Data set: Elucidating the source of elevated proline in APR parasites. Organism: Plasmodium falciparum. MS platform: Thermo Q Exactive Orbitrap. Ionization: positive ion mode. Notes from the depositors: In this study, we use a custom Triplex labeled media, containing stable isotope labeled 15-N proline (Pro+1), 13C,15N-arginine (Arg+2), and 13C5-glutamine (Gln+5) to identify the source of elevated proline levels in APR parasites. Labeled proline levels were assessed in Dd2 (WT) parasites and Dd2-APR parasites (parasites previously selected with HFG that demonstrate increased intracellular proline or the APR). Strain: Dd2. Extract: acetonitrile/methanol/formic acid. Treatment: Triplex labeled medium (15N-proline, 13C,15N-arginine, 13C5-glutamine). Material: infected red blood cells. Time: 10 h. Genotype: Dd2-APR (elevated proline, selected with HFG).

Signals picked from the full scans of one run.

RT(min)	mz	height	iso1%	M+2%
4.50	360.363	1.8e5	30	-
4.51	135.067	6.4e5	-	-
4.51	603.536	1.2e6	51	12
4.51	130.050	6.1e5	-	-
4.51	225.099	3.2e5	-	-
4.51	670.184	3.0e5	-	-
4.51	298.347	2.0e5	22	-
4.51	190.071	1.9e5	-	-
4.51	214.173	3.1e5	-	-
4.51	214.122	2.6e5	-	-
4.52	88.076	2.5e5	-	-
4.53	332.332	6.5e5	25	-
4.53	577.520	4.6e5	48	-
4.53	575.505	4.2e5	41	-
4.53	313.274	3.7e5	-	-
4.53	653.157	1.6e5	-	-
4.54	89.507	4.0e5	-	-
4.55	304.300	4.6e5	25	-
4.55	110.522	2.8e5	-	-
4.55	231.970	1.6e5	-	-
4.55	123.092	2.9e5	-	-
4.55	214.101	2.9e5	-	-
4.56	368.426	9.6e5	33	-
4.56	214.124	2.5e5	17	-
4.56	326.233	1.7e5	-	-
4.56	655.317	7.5e5	37	-
4.56	319.162	5.3e5	29	-
4.56	258.280	2.1e5	-	-
4.58	214.010	2.7e5	-	-
4.59	377.146	1.8e5	-	-
4.59	340.394	1.9e5	31	-
4.60	262.181	4.2e5	17	-
4.60	230.248	5.1e5	-	-
4.60	431.393	1.9e5	-	-
4.61	169.069	3.1e5	-	-
4.61	214.079	2.4e5	-	-
4.61	214.081	1.7e5	-	-
4.61	116.035	9.6e5	-	-
4.62	151.059	5.1e5	-	-
4.62	302.071	2.2e5	-	-
4.62	312.363	2.0e5	-	-
4.62	430.390	7.7e5	-	-
4.62	284.332	1.7e5	26	-
4.63	74.024	5.0e5	-	-
4.63	121.966	3.3e5	-	-
4.63	105.954	1.6e5	-	-
4.64	402.358	5.4e5	27	-
4.64	89.507	5.2e5	-	-
4.64	205.017	3.5e5	-	-
4.64	163.991	2.3e5	-	-
4.64	97.514	2.0e5	-	-
4.64	372.348	1.8e5	28	-
4.65	164.057	8.0e5	7	-
4.65	131.045	8.2e5	9	-
4.65	74.024	5.7e5	-	-
4.65	97.029	3.4e5	-	-
4.65	136.112	1.8e5	-	-
4.65	223.027	1.6e5	-	-
4.66	110.522	3.5e5	-	-
4.66	214.055	2.2e5	-	-
4.67	137.005	7.3e5	-	-
4.67	226.217	1.7e5	-	-
4.68	111.020	8.5e5	-	-
4.68	89.507	4.4e5	-	-
4.68	109.023	3.3e5	-	-
4.68	137.002	3.2e5	-	-
4.68	137.062	8.7e5	-	-
4.68	110.035	1.7e5	-	-
4.68	137.087	1.1e6	-	-
4.68	137.040	9.6e5	-	-
4.68	103.956	2.9e5	-	-
4.68	127.039	2.4e5	-	-
4.68	119.035	2.3e5	-	-
4.68	214.170	2.0e5	-	-
4.68	134.029	1.9e5	-	-
4.69	137.090	6.4e5	-	-
4.69	199.033	3.9e5	-	-
4.69	251.047	1.8e5	-	-
4.69	137.064	1.1e6	-	-
4.69	158.097	2.9e5	-	-
4.69	214.058	2.0e5	-	-
4.69	134.006	1.6e5	-	-
4.70	137.030	1.1e6	-	-
4.70	99.081	2.9e5	-	-
4.71	137.038	4.0e5	-	-
4.71	180.087	1.8e5	-	-
4.71	354.052	1.7e5	-	-
4.72	154.123	1.7e5	-	-
4.72	184.933	1.7e5	-	-
4.72	137.053	1.1e6	-	-
4.72	276.075	2.7e5	-	-
4.73	119.035	3.1e5	-	-
4.74	85.028	3.0e5	-	-
4.74	214.058	1.9e5	-	-
4.74	369.385	1.6e5	-	-
4.74	497.061	3.5e5	-	-
4.74	110.035	3.2e5	-	-
4.74	501.055	3.1e5	-	-
4.75	116.035	7.5e5	-	-
4.75	304.155	5.6e5	-	-
4.75	119.035	4.0e5	-	-
4.75	165.114	3.3e5	-	-
4.75	145.050	2.1e5	-	-
4.75	227.151	1.7e5	-	-
4.75	80.948	3.4e5	-	-
4.75	123.965	1.7e5	-	-
4.76	122.097	6.2e5	15	-
4.76	142.123	2.8e5	-	-
4.76	230.140	2.4e5	-	-
4.76	450.048	2.0e5	-	-
4.76	214.079	1.8e5	-	-
4.76	156.139	1.7e5	-	-
4.76	305.158	1.7e5	-	-
4.76	136.270	4.5e5	-	-
4.77	82.945	1.6e5	-	-
4.78	716.523	2.8e5	62	-
4.78	171.007	2.5e5	-	-
4.78	111.092	1.6e5	-	-
4.78	629.551	9.2e5	46	17
4.78	549.488	7.4e5	43	-
4.78	341.305	6.8e5	22	-
4.78	137.829	4.8e5	-	-
4.78	310.311	4.4e5	16	-
4.78	98.984	3.7e5	-	-
4.78	119.035	3.1e5	-	-
4.78	441.241	3.0e5	-	-
4.78	419.256	2.6e5	-	-
4.78	155.011	2.6e5	-	-
4.78	613.520	2.3e5	27	-
4.78	551.504	2.2e5	53	-
4.78	417.241	2.2e5	-	-
4.78	335.258	2.1e5	66	-
4.78	725.512	1.9e5	57	-
4.78	89.060	1.9e5	-	-
4.78	615.535	1.8e5	-	-
4.78	144.378	1.8e5	-	-
4.78	618.554	1.7e5	-	-
4.78	361.274	1.6e5	-	-
4.78	287.237	1.6e5	-	-
4.79	597.489	1.1e6	40	-
4.79	623.504	9.3e5	44	-
4.79	749.534	8.9e5	44	16
4.79	337.274	8.2e5	28	-
4.79	563.504	7.8e5	48	-
4.79	766.560	6.5e5	50	-
4.79	629.492	6.4e5	28	30
4.79	282.279	5.6e5	-	-
4.79	173.021	4.6e5	-	-
4.79	202.071	4.6e5	-	-
4.79	156.066	4.4e5	-	-
4.79	136.271	4.4e5	-	-
4.79	137.827	4.3e5	-	-
4.79	720.555	3.7e5	-	-
4.79	714.507	3.5e5	39	-
4.79	771.516	3.5e5	41	-
4.79	475.283	3.3e5	-	-
4.79	655.508	3.2e5	53	-
4.79	764.545	3.0e5	50	-
4.79	308.295	2.8e5	-	-
4.79	649.520	2.8e5	46	-
4.79	159.028	2.7e5	-	-
4.79	697.480	2.5e5	25	-
4.79	777.564	2.3e5	26	-
4.79	395.270	2.1e5	64	-
4.79	393.241	2.0e5	-	-
4.79	588.508	1.9e5	-	-
4.79	150.882	1.8e5	-	-
4.79	673.479	1.8e5	-	-
4.79	653.491	1.7e5	-	-
4.79	651.536	1.0e6	52	-
4.79	692.523	7.3e5	44	18
4.79	690.507	7.1e5	37	-
4.79	718.539	5.4e5	43	-
4.79	775.549	5.1e5	46	-
4.79	742.539	4.5e5	48	-
4.79	747.518	3.7e5	45	-
4.79	773.533	3.2e5	55	-
4.79	587.504	2.9e5	-	-
4.79	493.293	2.8e5	-	-
4.79	617.551	2.4e5	-	-
4.79	657.523	2.3e5	63	-
4.79	467.257	2.0e5	-	-
4.79	740.523	1.8e5	-	-
4.79	670.518	1.8e5	-	-
4.80	701.512	1.9e5	-	-
4.80	769.500	1.6e5	-	-
4.80	104.107	4.8e5	-	-
4.80	89.507	3.6e5	-	-
4.80	198.098	2.8e5	-	-
4.80	110.522	2.4e5	-	-
4.80	792.574	2.3e5	-	-
4.80	145.050	2.0e5	-	-
4.81	77.038	7.3e5	-	-
4.82	131.930	1.2e6	-	-
4.82	89.507	6.8e5	-	-
4.82	133.927	4.1e5	-	-
4.82	149.941	4.0e5	-	-
4.82	308.858	2.5e5	-	-
4.82	99.014	2.0e5	-	-
4.82	221.942	1.8e5	-	-
4.82	111.968	1.5e5	-	-
4.82	137.028	9.3e5	-	-
4.83	149.024	7.4e5	-	-
4.83	99.014	3.7e5	-	-
4.83	187.060	3.6e5	-	-
4.83	650.136	2.7e5	-	-
4.83	615.783	2.3e5	-	-
4.83	170.961	1.9e5	-	-
4.83	231.971	1.8e5	-	-
4.83	239.106	1.7e5	-	-
4.83	137.064	6.7e5	-	-
4.83	163.991	3.6e5	-	-
4.83	112.018	3.5e5	-	-
4.83	213.960	2.8e5	-	-
4.83	127.039	2.1e5	-	-
4.83	686.179	2.1e5	-	-
4.83	616.016	2.0e5	-	-
4.83	139.053	1.6e5	-	-
4.84	658.206	3.0e5	35	-
4.84	668.188	2.6e5	-	-
4.84	99.512	2.5e5	-	-
4.84	170.097	2.0e5	-	-
4.84	98.014	1.8e5	-	-
4.84	89.507	9.7e5	-	-
4.84	205.017	5.3e5	-	-
4.84	169.050	3.4e5	-	-
4.84	72.460	2.1e5	-	-
4.84	630.177	1.9e5	-	-
4.84	686.115	1.8e5	-	-
4.84	205.071	1.7e5	-	-
4.84	668.149	7.9e5	-	-
4.84	228.196	5.2e5	-	-
4.84	223.082	4.5e5	-	-
4.84	269.088	2.7e5	-	-
4.84	144.938	2.2e5	-	-
4.85	667.141	7.2e5	-	-
4.85	226.180	4.3e5	-	-
4.85	74.463	1.9e5	-	-
4.85	687.174	1.6e5	-	-
4.85	633.176	8.7e5	24	-
4.85	214.100	2.6e5	-	-
4.85	240.108	2.5e5	-	-
4.85	258.119	2.2e5	-	-
4.86	77.038	8.9e5	-	-
4.86	214.079	2.8e5	-	-
4.86	214.059	2.6e5	-	-
4.86	666.133	1.8e5	-	-
4.86	670.148	2.0e5	-	-
4.86	279.159	1.7e5	-	-
4.87	667.185	7.6e5	-	-
4.87	651.144	7.0e5	-	-
4.87	657.204	6.9e5	-	-
4.87	74.352	4.9e5	-	-
4.87	97.514	3.8e5	-	-
4.87	109.522	2.4e5	-	-
4.87	111.968	1.6e5	-	-
4.87	74.351	1.6e5	-	-
4.87	268.104	1.1e6	13	-
4.87	697.212	8.8e5	42	37
4.87	154.042	3.0e5	-	-
4.87	98.014	2.0e5	-	-
4.87	162.904	1.7e5	-	-
4.87	184.540	1.6e5	-	-
4.87	90.507	1.6e5	-	-
4.88	142.004	3.7e5	-	-
4.88	650.160	3.1e5	-	-
4.88	95.049	1.9e5	-	-
4.88	631.163	4.8e5	-	-
4.88	685.176	3.7e5	-	-
4.88	399.251	3.1e5	-	-
4.88	216.094	1.7e5	-	-
4.88	77.038	1.0e6	-	-
4.89	214.171	3.7e5	-	-
4.89	109.023	6.3e5	-	-
4.89	214.054	3.2e5	-	-
4.89	109.522	3.0e5	-	-
4.89	214.098	2.9e5	-	-
4.89	77.999	2.7e5	-	-
4.89	99.512	2.6e5	-	-
4.89	295.871	2.3e5	-	-
4.89	195.102	1.7e5	-	-
4.89	152.995	1.7e5	-	-
4.90	111.020	1.0e6	-	-
4.90	138.996	9.8e5	4	15
4.90	213.983	4.4e5	-	-
4.90	318.887	2.7e5	-	-
4.90	196.048	2.6e5	-	-
4.90	107.517	1.6e5	-	-
4.90	110.522	8.3e5	-	-
4.90	214.009	3.7e5	-	-
4.90	108.518	2.2e5	-	-
4.90	183.989	2.2e5	-	-
4.90	143.959	1.8e5	-	-
4.90	308.858	1.8e5	-	-
4.91	142.004	3.9e5	-	-
4.91	214.173	3.8e5	14	-
4.92	159.031	9.8e5	-	-
4.92	113.964	8.9e5	3	-
4.92	214.007	4.0e5	-	-
4.93	119.069	4.2e5	-	-
4.93	449.150	3.8e5	22	-
4.93	217.089	2.9e5	-	-
4.93	466.176	1.8e5	-	-
4.94	77.038	1.1e6	8	-
4.94	83.060	9.1e5	-	-
4.94	239.149	6.7e5	16	-
4.94	215.089	2.9e5	-	-
4.95	214.101	3.3e5	-	-
4.95	228.069	2.6e5	-	-
4.95	89.507	6.0e5	-	-
4.96	118.067	1.9e5	-	-
4.96	214.123	3.9e5	-	-
4.96	212.074	3.7e5	-	-
4.97	214.079	3.4e5	-	-
4.97	214.058	3.8e5	-	-
5.01	263.074	4.6e5	-	-
5.01	99.014	1.8e5	-	-
5.02	113.964	1.0e6	-	-
5.02	300.202	4.1e5	-	-
5.03	283.176	8.0e5	-	-
5.04	214.173	3.9e5	14	-
5.04	113.964	7.6e5	-	-
5.04	89.507	3.3e5	-	-
5.05	216.096	2.5e5	-	-
5.05	142.004	3.4e5	-	-
5.05	142.996	2.7e5	-	-
5.05	196.010	1.9e5	-	-
5.06	214.170	3.4e5	-	-
5.08	77.038	1.1e6	-	-
5.08	214.124	3.8e5	-	-
5.08	214.101	3.2e5	-	-
5.09	160.023	6.9e5	-	-
5.09	181.989	2.0e5	-	-
5.09	200.973	2.0e5	-	-
5.09	140.996	1.6e5	-	-
5.10	89.507	9.0e5	-	-
5.10	184.986	6.5e5	-	-
5.10	223.989	4.1e5	-	-
5.10	318.887	3.6e5	-	-
5.10	139.963	2.4e5	-	-
5.10	98.014	2.1e5	-	-
5.10	295.871	1.9e5	-	-
5.10	308.858	1.9e5	-	-
5.10	214.125	3.6e5	-	-
5.10	214.059	2.2e5	-	-
5.11	89.507	6.9e5	-	-
5.12	214.121	3.2e5	-	-
5.12	214.056	3.7e5	-	-
5.12	214.079	3.7e5	-	-
5.12	616.125	1.8e5	-	-
5.13	214.173	3.8e5	-	-
5.13	227.176	2.4e5	23	-
5.13	111.020	9.0e5	-	-
5.13	139.988	8.7e5	-	-
5.13	89.507	7.5e5	-	-
5.13	110.522	5.4e5	-	-
5.13	214.124	3.9e5	17	-
5.13	180.990	3.6e5	-	-
5.13	97.969	3.5e5	-	-
5.13	112.018	3.5e5	-	-
5.13	163.991	3.3e5	-	-
5.13	131.974	3.1e5	-	-
5.13	141.984	3.1e5	-	-
5.13	183.989	2.9e5	-	-
5.13	99.014	2.7e5	-	-
5.13	186.981	2.6e5	-	-
5.13	77.999	2.1e5	-	-
5.13	196.048	1.9e5	-	-
5.13	108.518	1.8e5	-	-
5.13	143.959	1.7e5	-	-
5.13	99.512	1.6e5	-	-
5.13	100.087	1.6e5	-	-
5.14	305.900	5.9e5	-	-
5.14	328.916	5.9e5	-	-
5.14	287.889	5.8e5	9	9
5.14	264.873	2.1e5	-	-
5.14	157.975	1.9e5	-	-
5.15	214.121	2.7e5	-	-
5.16	214.058	3.3e5	-	-
5.16	214.101	3.1e5	-	-
5.17	77.038	9.5e5	-	-
5.17	109.023	2.9e5	-	-
5.17	113.964	1.0e6	-	-
5.18	214.055	3.3e5	-	-
5.19	214.059	2.7e5	-	-
5.20	89.507	4.1e5	-	-
5.20	214.101	3.1e5	-	-
5.21	99.014	2.4e5	-	-
5.21	214.055	3.6e5	-	-
5.22	89.507	5.0e5	-	-
5.22	216.097	2.0e5	-	-
5.23	214.059	2.6e5	-	-
5.23	100.086	1.6e5	-	-
5.23	214.124	3.7e5	-	-
5.23	616.136	1.7e5	-	-
5.24	214.171	3.4e5	-	-
5.24	214.081	3.1e5	-	-
5.25	214.056	3.8e5	11	-
5.25	100.065	1.6e5	-	-
5.25	142.004	3.1e5	-	-
